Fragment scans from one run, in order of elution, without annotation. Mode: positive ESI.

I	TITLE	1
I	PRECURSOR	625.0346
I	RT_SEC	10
Product m/z Intensity
=======================
331.9550    245
393.9713    355
413.9780    220
415.9725    239
455.9873    327
475.9930    421
477.9914    478
540.0071    1374
541.0073    359
558.0179    497
622.0294    9999
623.0319    3452

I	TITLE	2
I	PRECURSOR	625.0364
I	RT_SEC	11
Product m/z Intensity
=======================
393.9704    446
413.9758    203
455.9880    295
475.9918    267
477.9904    481
540.0067    1310
541.0094    430
558.0155    422
622.0291    9999
623.0330    3381

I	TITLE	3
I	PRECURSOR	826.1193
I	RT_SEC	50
Product m/z Intensity
=======================
146.0606    223
188.0707    3361
189.0752    463
205.0965    929
540.0067    204
622.0289    9999
623.0312    1286

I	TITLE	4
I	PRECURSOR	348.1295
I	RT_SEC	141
Product m/z Intensity
=======================
93.0456     1104
132.0440    4223
133.0456    1388
137.0489    1961
150.0526    1032
168.0792    1255
177.0580    929
182.0965    1128
193.0789    1568
208.0788    1207
209.0696    1080
211.0878    1955
216.1151    995
224.0863    1110
240.0831    929
244.1057    5200
275.0779    1183
293.0879    1412
311.0980    990
330.1171    9667
331.1243    1099
348.1297    9999

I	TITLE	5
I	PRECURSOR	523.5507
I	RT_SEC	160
Product m/z Intensity
=======================
110.0731    1507
120.0814    869
136.0620    9999
137.0627    863
148.0582    832
162.0537    1069
164.0577    5683
166.0877    1413
171.0745    875
173.1270    969
189.0839    894
200.1333    1019
222.0766    857
222.1086    1138
306.1410    826
341.1417    1119
348.0673    1470
364.1324    857
379.1623    844
440.2156    919
445.1927    919
486.7497    919

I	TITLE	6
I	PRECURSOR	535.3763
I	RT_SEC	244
Product m/z Intensity
=======================
107.0520    1999
126.0196    2297
129.1016    3061
130.0864    5454
136.0730    2359
137.0500    2422
138.0538    2438
159.1212    2141
183.1474    1999
202.0788    2297
247.1269    2125
261.1462    2031
313.1900    3015
339.2569    2375
341.1926    1953
462.2651    2375
500.4251    2297
517.3676    3657
518.1677    2702
518.4417    2328
519.3774    3015
535.3726    9999

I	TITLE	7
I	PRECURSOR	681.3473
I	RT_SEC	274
Product m/z Intensity
=======================
192.1012    5405
194.1201    964
220.0990    1594
248.0907    1473
264.0826    1445
266.1007    5234
299.1756    710
301.1557    2152
303.1653    1184
317.1836    1682
318.1939    622
319.1996    1056
327.1693    746
343.1652    1044
347.1575    638
348.1608    666
369.2233    815
389.1726    799
391.1909    710
429.1669    919
622.0285    9999
623.0338    662

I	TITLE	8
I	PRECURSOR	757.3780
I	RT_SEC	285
Product m/z Intensity
=======================
252.1391    835
268.1322    9999
269.1389    1337
270.1490    1966
280.1313    1598
301.1547    3786
302.1587    1291
303.1694    2206
342.1376    815
343.1650    2575
344.1703    2988
393.2144    732
395.2320    1162
467.2314    651
468.2526    1182
469.2592    1683
568.2832    591
570.2947    1191
591.3239    961
593.3353    2318
622.0266    708
632.2920    1141

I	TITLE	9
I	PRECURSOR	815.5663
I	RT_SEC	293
Product m/z Intensity
=======================
245.1534    991
253.1609    397
271.1682    1941
272.1718    550
285.1824    356
297.1884    338
317.2262    859
335.2371    3308
336.2417    619
337.2519    1025
353.2464    9999
354.2514    2995
355.2615    6747
356.2660    1387
371.2578    4096
372.2601    1127
373.2724    4177
374.2798    948
389.2684    3662
390.2720    692
391.2844    325
409.1637    327

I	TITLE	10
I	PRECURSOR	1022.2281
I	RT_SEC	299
Product m/z Intensity
=======================
129.1073    385
165.1267    200
259.1699    227
281.1155    276
299.1216    255
300.1320    229
319.2397    217
337.2523    871
338.2554    474
355.2631    7983
356.2617    1582
373.2728    9999
374.2772    2491
375.2811    770
391.2837    6572
392.2857    1692
393.2903    294
817.5821    391

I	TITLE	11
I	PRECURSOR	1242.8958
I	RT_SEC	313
Product m/z Intensity
=======================
355.2623    4985
356.2672    1190
373.2730    9999
374.2772    2358
375.2780    325
391.2841    1271
392.2868    369
426.3207    9481
427.3241    2617
428.3255    300
431.2761    1248
781.5618    272
799.5715    784
800.5740    476
817.5817    5346
818.5845    2429
819.5903    782
834.6072    638
835.6102    356
839.5641    512

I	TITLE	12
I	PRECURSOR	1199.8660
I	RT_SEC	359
Product m/z Intensity
=======================
413.2659    1462
414.2708    391
415.2816    9999
416.2847    2342
417.2897    366
433.2918    2378
434.2971    531
807.5726    1649
808.5763    742
809.5847    200

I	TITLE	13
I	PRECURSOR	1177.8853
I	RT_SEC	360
Product m/z Intensity
=======================
339.2665    664
357.2784    9999
358.2829    2384
375.2903    1151
376.2913    406
785.5916    813
786.5950    346

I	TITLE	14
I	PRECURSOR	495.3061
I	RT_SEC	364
Product m/z Intensity
=======================
110.0711    495
121.0986    333
123.0414    482
135.1251    420
147.0474    428
149.0981    412
175.0722    345
215.9576    337
220.9381    337
230.0737    407
243.9977    345
263.1429    341
357.1384    387
383.1882    403
406.9713    345
417.1696    428
425.2991    349
467.8330    362
476.2612    432
477.8148    353
493.2845    507
495.3050    9999

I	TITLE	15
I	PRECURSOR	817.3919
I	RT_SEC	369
Product m/z Intensity
=======================
99.0075     412
126.9998    590
149.1357    368
161.1351    415
201.0005    983
203.0165    1222
230.1149    383
241.0266    597
249.1794    401
297.0152    567
315.0387    719
316.0399    564
359.0201    1804
361.0353    5205
362.0475    518
377.0328    5009
378.0352    567
555.2972    412
695.3630    520
697.3932    401
815.3774    9999
817.3956    5473

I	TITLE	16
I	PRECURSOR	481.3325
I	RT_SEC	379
Product m/z Intensity
=======================
95.0855     389
121.1014    327
122.0277    334
129.1066    360
132.9876    334
137.1337    465
149.0995    1028
150.1026    621
171.1172    331
202.1305    392
208.9386    360
227.1737    352
255.1712    352
273.2227    603
293.0984    327
306.0202    327
405.2183    414
449.7572    356
465.2270    465
465.3005    596
479.3186    694
481.3299    9999

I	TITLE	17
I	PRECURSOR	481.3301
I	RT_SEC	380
Product m/z Intensity
=======================
83.0503     326
109.1014    237
128.0539    255
128.0812    278
149.1007    418
150.0567    263
156.0996    381
159.1175    266
175.1540    243
186.9816    366
189.1262    269
195.0751    275
257.2210    280
259.1849    275
324.9536    240
333.0736    335
399.3196    240
452.4862    240
463.3124    524
464.0494    260
478.2979    266
481.3275    9999

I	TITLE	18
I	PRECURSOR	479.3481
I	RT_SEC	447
Product m/z Intensity
=======================
95.0827     1352
105.0688    1410
133.1002    1151
135.1181    1704
145.1027    1036
149.1333    2285
184.0733    835
199.1432    840
201.1652    1859
202.1728    915
203.1794    1053
217.1557    1186
219.1787    1681
220.1761    1048
227.1802    1059
231.1761    875
245.1884    1774
246.1918    840
421.3472    1388
422.3497    1209
439.3541    2636
479.3474    9999

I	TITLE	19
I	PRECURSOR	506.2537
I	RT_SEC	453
Product m/z Intensity
=======================
83.0508     375
93.0709     493
99.0444     481
103.0595    321
105.0710    9999
105.0949    524
106.0728    1197
111.0434    1005
119.0487    1965
121.0641    1070
127.0402    336
129.0527    1315
135.0762    313
157.1024    422
159.0834    319
185.0982    518
193.0842    373
249.1130    5634
250.1160    1055
364.6984    283
465.3383    268
489.2300    301

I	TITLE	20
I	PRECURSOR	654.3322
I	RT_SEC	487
Product m/z Intensity
=======================
147.1180    322
239.0448    299
337.0239    1273
393.0872    1983
394.0856    450
395.0916    260
469.1153    292
525.1772    3435
526.1801    870
581.2419    9999
582.2467    3557
583.2456    625
637.3055    6381
638.3082    2241
639.3085    370

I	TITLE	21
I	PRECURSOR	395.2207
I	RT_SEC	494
Product m/z Intensity
=======================
116.9724    1970
131.0018    2033
148.9596    2451
149.0089    1887
156.9812    1649
158.9983    1800
161.0126    1621
167.0361    1855
170.9936    3239
173.0114    3064
174.9901    9999
177.0052    3752
181.0522    3540
185.0088    1970
189.0064    7934
191.0216    2802
199.0258    2253
201.0212    1727
203.0211    2250
213.0427    2341
313.1704    1621
349.1904    1566

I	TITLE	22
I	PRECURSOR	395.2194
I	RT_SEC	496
Product m/z Intensity
=======================
116.9832    2350
118.9801    1736
131.0022    1557
143.0002    3396
144.9990    1698
145.0151    2383
148.9642    2541
153.0201    1374
158.0143    1210
161.0105    1820
163.0033    1337
163.0246    1355
170.9952    1655
173.0100    3049
174.9899    9999
176.9907    3227
181.0520    1683
185.0119    3784
189.0068    8964
190.9987    1660
203.0200    2293
365.1939    1257

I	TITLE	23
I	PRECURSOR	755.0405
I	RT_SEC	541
Product m/z Intensity
=======================
117.0934    5927
135.1022    3403
140.0516    3191
165.0149    4043
173.1129    2522
175.1311    5136
214.0033    2917
233.1752    4953
252.1883    3222
261.1368    3313
389.2529    9511
445.2874    3342
447.2968    7294
448.2973    3374
503.3172    4194
505.3391    8144
563.3669    6777
620.4149    3586
621.4254    9696
622.4200    2827
679.4506    9999
737.5032    9818

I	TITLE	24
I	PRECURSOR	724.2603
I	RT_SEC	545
Product m/z Intensity
=======================
101.0694    367
184.8918    286
311.0023    237
313.2790    310
333.2892    203
361.0429    258
415.1105    256
590.1917    233
627.1694    468
667.1952    453
668.1940    278
668.2277    263
669.2144    203
683.1783    387
683.2332    9999
684.2365    3249
685.2300    3659
686.2317    1427
687.2335    218
703.2454    222

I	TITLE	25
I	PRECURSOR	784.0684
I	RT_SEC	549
Product m/z Intensity
=======================
106.9687    2937
117.0923    4040
175.1334    4150
233.1723    2824
251.1886    2981
273.1832    2428
291.2318    2053
314.9884    2141
325.1582    2031
349.2577    2450
389.2407    2824
389.2729    2494
448.2997    2119
483.3442    1942
484.8531    2583
505.3350    4084
541.4058    1964
563.3796    9999
603.3956    2163
616.2635    2009
621.4193    2981
679.4538    3444

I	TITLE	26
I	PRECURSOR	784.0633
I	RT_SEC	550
Product m/z Intensity
=======================
115.0748    4470
117.0918    4294
176.1345    3767
177.1140    3259
184.0749    3193
192.0395    2445
233.1746    5922
233.2021    3503
313.1988    2445
331.2143    3789
390.2626    2512
415.2812    3347
447.2841    4626
447.3148    4118
448.2930    2885
505.3337    9999
506.3393    3569
564.3792    2907
621.4219    9184
622.4403    3547
679.4813    3259
749.9988    2732

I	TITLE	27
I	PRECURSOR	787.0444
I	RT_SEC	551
Product m/z Intensity
=======================
117.0902    838
157.1209    1167
162.9093    586
184.0736    1190
184.8941    542
255.1535    575
257.1047    542
280.1240    519
331.2166    603
332.2144    531
429.2844    564
448.3005    927
487.3213    575
505.3354    1223
563.3713    905
571.0343    559
621.4237    720
622.4036    1000
622.4750    765
679.5192    804
785.5301    581
787.0409    9999

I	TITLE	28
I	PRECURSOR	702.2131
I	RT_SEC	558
Product m/z Intensity
=======================
167.0558    4221
223.0651    6186
224.0631    1355
225.0441    2448
266.9976    1426
281.0472    2737
285.0107    6674
286.0115    1322
297.0865    1468
299.0639    9623
303.0180    1959
341.0234    1355
355.0710    9999
356.0689    3537
357.0638    1855
359.0308    7392
360.0250    2389
361.0234    2383
371.1049    2469
373.0803    1969
429.0924    3982
430.0895    1448

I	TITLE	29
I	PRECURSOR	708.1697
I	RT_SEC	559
Product m/z Intensity
=======================
222.0559    434
231.0514    481
285.0027    654
286.0134    496
302.0563    588
303.0298    532
305.0324    486
344.0179    813
355.0657    1268
356.0746    465
357.0651    1012
358.0650    660
362.0410    552
363.0315    598
374.1010    793
375.0976    455
417.0773    481
430.0965    542
473.9069    624
525.0383    491
622.0407    741
708.1699    9999

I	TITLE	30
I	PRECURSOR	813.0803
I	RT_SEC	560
Product m/z Intensity
=======================
117.0916    8798
157.1247    2951
175.1340    6284
233.1739    3969
255.1559    4189
331.2092    3479
367.2662    2514
389.2502    5917
390.2502    3552
429.2892    2423
447.2896    9999
448.3005    4043
505.3368    8485
506.3427    2895
563.3746    9272
564.3856    3825
621.4188    8412
622.4323    4753
679.4631    5956
737.5016    5576
795.5472    3733
796.5630    3879

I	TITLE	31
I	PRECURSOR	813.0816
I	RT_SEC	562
Product m/z Intensity
=======================
117.0894    2876
132.9844    2291
140.0674    3354
175.1305    5458
184.0753    5165
191.0905    2208
284.8099    3833
291.2207    6269
314.2040    2458
331.2145    2355
365.2758    2250
389.2486    5981
429.2917    2250
447.2879    9291
505.3344    9999
506.3348    3667
555.3774    2229
563.3769    4958
569.7452    2375
679.4593    4209
737.4876    2291
795.5339    3855

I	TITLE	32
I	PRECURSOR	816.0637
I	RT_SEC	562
Product m/z Intensity
=======================
117.0913    706
175.1323    604
190.9109    556
227.0950    619
271.1263    570
284.8240    792
389.2388    498
447.2956    2537
449.3042    508
472.9966    459
505.3331    1373
563.3961    725
564.3739    469
621.4131    1387
677.4366    652
679.4537    580
680.4748    701
735.4802    715
737.5118    1097
796.5527    648
814.5417    1330
816.0673    9999

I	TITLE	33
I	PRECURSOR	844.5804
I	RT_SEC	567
Product m/z Intensity
=======================
117.0904    806
175.1349    1058
186.1265    568
264.0327    595
313.1963    815
331.2079    1282
332.2201    499
389.2429    906
447.2914    760
448.2948    792
505.3044    563
505.3510    682
543.4014    618
563.3793    604
564.3866    503
621.4114    1520
622.4591    545
680.4547    627
737.5140    1003
795.5333    1268
797.5602    641
844.5812    9999

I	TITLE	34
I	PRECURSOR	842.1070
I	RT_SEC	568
Product m/z Intensity
=======================
101.0635    1943
115.0792    2893
117.0917    4050
175.1303    3635
186.1213    3901
233.1732    4941
313.2022    4941
331.2073    3501
389.2468    5175
447.2955    6738
483.3506    1943
505.3326    9999
506.3445    2240
561.3755    3886
563.3795    8974
564.3854    1974
621.4351    2998
622.4218    2773
679.4533    4628
737.4928    5102
738.4988    3071
796.5544    2344

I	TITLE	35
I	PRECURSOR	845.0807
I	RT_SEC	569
Product m/z Intensity
=======================
117.0931    1218
175.1298    1547
233.1704    922
291.2148    695
331.2133    658
389.2527    1040
447.2898    994
448.3044    1267
505.3322    1467
506.3380    536
563.3798    1096
564.3820    695
621.4100    882
622.4083    596
679.4653    1708
680.4756    642
737.5074    882
738.5341    675
795.5424    777
796.5502    800
843.5536    625
845.0786    9999

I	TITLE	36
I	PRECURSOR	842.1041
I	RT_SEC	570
Product m/z Intensity
=======================
117.0902    9999
157.1266    1882
175.1340    3623
291.2181    1871
313.1954    2046
331.2152    2296
389.2518    6635
390.2565    2154
447.2946    4340
448.2894    1828
505.3372    5439
506.3341    2634
561.3632    3134
563.3763    2993
564.3965    2697
621.4196    8583
622.4277    3862
679.4579    4211
680.4565    2817
737.5057    5288
795.5469    3493
796.5516    2612

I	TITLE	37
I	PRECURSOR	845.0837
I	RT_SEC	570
Product m/z Intensity
=======================
117.0891    986
186.1243    1046
233.1755    799
313.1945    986
331.2122    799
389.2527    2422
447.2935    1909
505.3370    1079
506.3369    1169
545.3625    503
547.6506    440
563.3746    1026
621.4182    1429
622.4208    816
679.4609    1642
680.4594    503
737.5012    1239
738.4991    906
795.5695    920
796.5618    500
842.1099    470
845.0853    9999

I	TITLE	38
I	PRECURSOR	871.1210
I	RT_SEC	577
Product m/z Intensity
=======================
117.0873    2158
159.1358    2976
175.1349    7572
186.1173    2483
233.1749    6264
291.2188    2707
309.2318    2171
389.2448    8280
443.3103    2313
447.2908    9433
448.3015    3088
505.3261    9999
506.3410    2878
563.3873    5473
621.4200    3864
622.4233    2384
679.4588    6684
680.4648    2793
737.4949    3017
738.4979    2566
795.5435    6347
853.5837    2242

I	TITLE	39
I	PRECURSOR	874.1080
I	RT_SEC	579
Product m/z Intensity
=======================
117.0917    1014
175.1337    688
233.1719    1084
255.1559    690
313.2002    439
331.2122    993
389.2609    947
447.2921    1346
505.3407    1625
506.3347    773
563.3792    1504
564.3936    600
621.4205    1719
679.4467    881
680.4548    728
737.5075    709
795.5499    840
796.5512    950
853.5901    576
853.6282    546
854.5820    559
874.0999    9999

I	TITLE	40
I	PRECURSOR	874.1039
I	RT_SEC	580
Product m/z Intensity
=======================
117.0916    1081
175.1333    1081
233.1728    1172
291.2148    643
371.2495    472
389.2526    1047
447.2928    1860
448.2947    501
505.3407    1508
563.3839    1324
564.3809    440
621.4180    741
622.4289    551
679.4601    1625
680.4667    599
737.5023    1211
738.5151    828
795.5457    361
797.5384    513
853.5922    951
872.5927    537
874.1025    9999

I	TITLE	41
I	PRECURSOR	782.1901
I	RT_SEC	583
Product m/z Intensity
=======================
208.1448    768
223.0616    1332
225.0602    734
250.1511    673
284.8136    1345
285.0322    930
287.1002    693
291.2182    1182
299.0626    822
300.0690    1372
301.0704    686
355.0672    937
356.0648    788
357.0732    2520
358.0695    944
371.0967    686
400.7706    673
430.0950    1121
432.0954    849
448.1273    693
779.2402    747
782.1888    9999

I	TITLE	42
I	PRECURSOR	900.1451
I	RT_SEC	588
Product m/z Intensity
=======================
157.1220    6987
175.1313    7192
215.1484    2149
233.1804    3274
311.1834    2164
313.1993    2179
389.2472    4633
447.2944    9252
448.2903    2719
503.3285    3012
505.3390    6606
563.3820    5673
564.3816    4443
619.4009    4985
621.4219    8554
623.4066    2280
679.4656    9999
680.4724    3977
737.4993    7192
795.5430    7367
853.5929    6127
854.5848    2207

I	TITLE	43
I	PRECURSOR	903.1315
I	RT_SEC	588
Product m/z Intensity
=======================
117.0864    412
175.1333    553
233.1720    537
313.2014    660
331.2145    607
389.2587    988
447.2908    1045
448.2989    597
505.3326    1509
506.3320    464
545.3588    524
563.3712    1483
564.3809    980
621.4140    1418
622.4197    438
679.4584    892
680.4691    646
737.4996    1035
738.5089    782
795.5633    1048
853.6081    665
903.1215    9999

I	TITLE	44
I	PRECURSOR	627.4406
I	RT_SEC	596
Product m/z Intensity
=======================
175.1310    2346
184.8906    2312
190.9073    2364
247.9504    1838
255.1535    2697
313.1943    3361
331.2141    3274
380.7495    3029
389.2518    9721
390.2490    2593
438.2878    3012
447.2902    6899
467.3047    2329
468.3215    2486
487.3319    1821
505.3353    6078
506.3394    2469
525.3539    2136
526.8395    1857
563.3851    6249
621.4238    8422
624.0348    9999

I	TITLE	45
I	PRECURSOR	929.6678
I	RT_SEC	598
Product m/z Intensity
=======================
115.0743    2524
117.0903    4423
157.1251    3347
175.1337    7182
233.1717    9999
284.8277    2563
291.2144    3562
313.1933    2661
331.2155    2856
367.2661    2387
371.2354    2387
389.2516    3679
447.2943    4775
505.3319    6948
506.3405    2661
563.3720    9335
621.4264    4736
679.4767    3718
737.5004    9101
795.5325    3110
796.5739    3679
911.6301    4304

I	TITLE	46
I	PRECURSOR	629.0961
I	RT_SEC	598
Product m/z Intensity
=======================
115.0686    606
175.1354    851
233.1742    629
331.2090    1134
371.2334    1208
380.2420    787
389.2461    1763
400.7654    560
409.2662    865
409.7695    699
438.2901    1244
447.2911    2336
448.3015    592
467.3055    953
488.3412    606
503.3162    1157
505.3312    934
506.3494    735
545.3680    1059
563.3743    546
621.4266    1514
629.0945    9999

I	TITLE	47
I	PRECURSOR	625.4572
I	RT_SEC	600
Product m/z Intensity
=======================
331.9542    216
389.2537    375
393.9669    286
409.2699    229
413.9728    206
415.9734    285
438.2786    217
447.2969    529
455.9913    414
457.9933    220
475.9934    332
477.0013    246
477.9899    361
505.3387    480
540.0101    1248
541.0186    680
558.0217    339
559.0213    258
563.3727    290
564.3859    245
622.0291    9999
623.0329    5126

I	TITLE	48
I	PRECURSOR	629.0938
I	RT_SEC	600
Product m/z Intensity
=======================
101.0752    576
108.0855    602
117.0918    845
186.1236    687
226.9528    766
284.8067    740
313.1976    861
371.2314    956
372.1087    961
380.2439    1104
389.2469    1162
409.2632    792
447.2825    1199
467.3070    1019
496.3239    608
505.3380    666
563.3800    1035
583.8841    676
621.4188    1659
622.4207    618
623.4229    597
629.0901    9999

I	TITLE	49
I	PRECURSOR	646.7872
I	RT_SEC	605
Product m/z Intensity
=======================
204.1530    1997
216.9184    2402
251.0133    1961
258.8952    2102
313.1985    3869
331.2200    2297
389.2419    6747
409.2701    4345
438.2819    2685
447.2886    9999
467.8050    2385
495.3221    2790
496.3229    2137
505.3331    9330
525.8498    2208
545.3665    2614
563.3836    3923
579.5121    2279
583.8973    3181
621.4261    4133
622.4176    1997
641.4351    1997

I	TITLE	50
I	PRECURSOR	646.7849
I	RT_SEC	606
Product m/z Intensity
=======================
117.0921    3271
175.1313    2285
197.1133    1798
233.1780    2262
284.8146    2204
313.1986    2146
331.2041    3330
371.2389    3132
389.2504    4953
409.2627    2866
438.2958    1960
439.2958    2344
447.2911    9999
466.2946    2308
467.3065    2912
505.3334    8490
524.8446    2331
525.3497    2968
553.3599    2042
563.3758    4663
583.3944    2761
621.4213    7665

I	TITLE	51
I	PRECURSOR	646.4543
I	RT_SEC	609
Product m/z Intensity
=======================
117.0926    4658
175.1322    3110
331.2077    4250
342.2221    3274
389.2538    9999
409.2556    2639
438.3016    2362
445.2756    2573
447.2944    8158
448.3102    2280
467.3104    6157
467.8112    2507
505.3348    7900
525.8537    2215
545.3596    2231
554.3621    3437
563.3800    5522
564.3818    2345
583.4034    3305
612.4075    2639
621.4155    5229
622.4233    3469

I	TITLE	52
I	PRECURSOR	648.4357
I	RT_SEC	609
Product m/z Intensity
=======================
117.0900    1385
175.0318    713
293.0694    759
313.2036    1291
331.2130    1467
371.2400    777
389.2545    3863
438.2857    1911
445.2905    730
447.2919    3244
467.3101    1449
467.8102    1922
496.8301    1093
505.3315    1689
506.3362    1081
525.3594    695
554.8980    1075
563.3743    2833
564.3912    701
603.4185    1133
622.4170    1887
648.4406    9999

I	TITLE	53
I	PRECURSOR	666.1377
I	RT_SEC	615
Product m/z Intensity
=======================
115.0763    2103
136.0657    2392
175.1329    3576
176.1307    2531
233.1739    2719
284.8112    2392
331.2063    2719
371.2317    2141
380.7477    1952
389.2487    5854
390.2569    1864
409.2689    3325
429.7897    2053
439.2924    2229
447.2930    9999
505.3339    5580
506.3532    1876
525.3512    2444
563.3762    6523
621.4178    8866
622.0348    2656
622.4120    2444

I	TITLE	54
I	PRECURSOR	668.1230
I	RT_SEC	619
Product m/z Intensity
=======================
284.8107    1367
322.2059    1011
389.2511    5072
409.2703    1104
429.7975    919
438.2924    1768
438.7902    1189
447.2917    2417
467.3167    1637
496.3304    2370
496.8327    1551
503.3315    1289
505.3330    4099
506.3387    1390
554.3678    1745
561.3669    1289
563.3763    1869
564.3970    1397
565.3838    1390
621.4186    3698
622.4245    1629
668.1199    9999

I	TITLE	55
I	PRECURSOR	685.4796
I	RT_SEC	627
Product m/z Intensity
=======================
117.0920    3239
190.8999    4677
233.1744    2301
331.2122    2468
380.7443    2507
381.2465    2120
389.2522    9457
409.2671    5229
409.7650    2326
438.2799    3098
447.2917    7441
467.3125    7353
497.3380    3008
503.3101    2622
505.3338    4936
554.3750    2146
563.3749    9999
564.3832    2069
583.3987    2519
621.4142    6967
622.4206    2224
679.4658    3508

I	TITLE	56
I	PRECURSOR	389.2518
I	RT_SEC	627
Product m/z Intensity
=======================
102.1293    668
184.8893    2544
214.1298    537
215.1248    820
219.0937    531
222.9835    696
225.0102    586
237.0389    544
343.1522    565
387.2363    3667
389.2499    9999

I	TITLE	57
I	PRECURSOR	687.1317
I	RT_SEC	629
Product m/z Intensity
=======================
117.0890    534
190.9058    596
313.1971    754
371.2356    632
380.2520    534
389.2601    1037
438.2820    857
447.2944    1756
448.2937    560
467.3031    1051
467.8080    1150
496.3227    1081
496.8320    949
505.3333    1097
525.8506    748
554.8663    600
563.3842    1034
621.4267    1087
679.4500    1094
680.4578    639
685.4189    879
687.1362    9999

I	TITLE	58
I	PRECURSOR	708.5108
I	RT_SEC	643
Product m/z Intensity
=======================
217.1153    230
313.2039    239
383.1484    333
439.2028    1114
440.2056    308
495.2660    7529
496.2682    2311
497.2769    302
551.3278    9999
552.3320    3122
553.3260    283
607.3905    9862
608.3965    4191
609.3979    999
663.4509    6777
664.4557    1936
665.4537    529
666.4761    290
706.1463    1472
706.4823    2324
706.8215    1501
708.5109    279

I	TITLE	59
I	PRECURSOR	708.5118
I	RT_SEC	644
Product m/z Intensity
=======================
383.1384    208
439.2057    1754
440.2076    402
495.2659    8144
496.2699    2817
496.3304    209
497.2724    468
551.3293    9999
552.3297    3715
553.3389    402
607.3910    8808
608.3934    3615
609.3926    784
663.4516    6445
664.4611    1996
665.4642    526
706.1448    584
706.4791    1521
706.8093    717
708.5054    334

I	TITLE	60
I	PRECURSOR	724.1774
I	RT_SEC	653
Product m/z Intensity
=======================
99.0810     2807
117.0919    3769
175.1334    5820
215.1457    3833
233.1698    3134
332.2077    2971
389.2424    9999
390.2508    3217
391.2545    2888
409.2666    4221
438.2819    3730
438.7917    3730
447.2949    9423
467.3003    2868
487.3188    3423
505.3232    4548
525.3467    3195
554.3652    4323
563.3759    4611
621.4111    3442
679.4692    5654
680.4849    3217

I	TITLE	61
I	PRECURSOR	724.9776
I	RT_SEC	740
Product m/z Intensity
=======================
562.0024    224
582.0128    912
602.0154    504
603.0371    212
637.9523    236
661.9501    244
663.9516    263
665.9554    212
681.9548    1025
683.9498    2386
684.9573    220
685.9500    547
701.9623    9999
702.9673    1631
703.9588    3425
711.9555    1460
713.9568    627
724.9737    374

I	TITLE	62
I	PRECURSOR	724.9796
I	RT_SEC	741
Product m/z Intensity
=======================
582.0150    1490
583.0270    273
602.0217    984
617.9464    252
637.9431    408
639.9547    207
661.9561    211
663.9384    277
681.9514    1197
682.9517    200
683.9493    2452
684.9554    336
685.9504    837
701.9611    9999
702.9627    1670
703.9570    4487
704.9619    270
705.9728    203
711.9565    890
712.9558    521
713.9548    931
724.9727    709

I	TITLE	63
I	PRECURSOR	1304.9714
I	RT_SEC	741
Product m/z Intensity
=======================
681.9593    233
683.9504    1886
684.9491    410
685.9487    936
701.9604    9999
702.9626    1880
703.9586    4331
704.9713    695
711.9641    885
712.9653    392
713.9502    435
1304.9669   2296

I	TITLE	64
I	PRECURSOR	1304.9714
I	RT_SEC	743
Product m/z Intensity
=======================
582.0146    226
681.9474    202
683.9506    1321
685.9441    742
701.9602    9999
702.9630    1223
703.9593    3713
704.9618    579
711.9556    725
713.9556    269
1304.9735   1110

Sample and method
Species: Mus musculus
MS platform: impact
Material: caecum tissue
Method: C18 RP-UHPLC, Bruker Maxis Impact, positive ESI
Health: healthy
Extract: methanol-water (1:1)
Title: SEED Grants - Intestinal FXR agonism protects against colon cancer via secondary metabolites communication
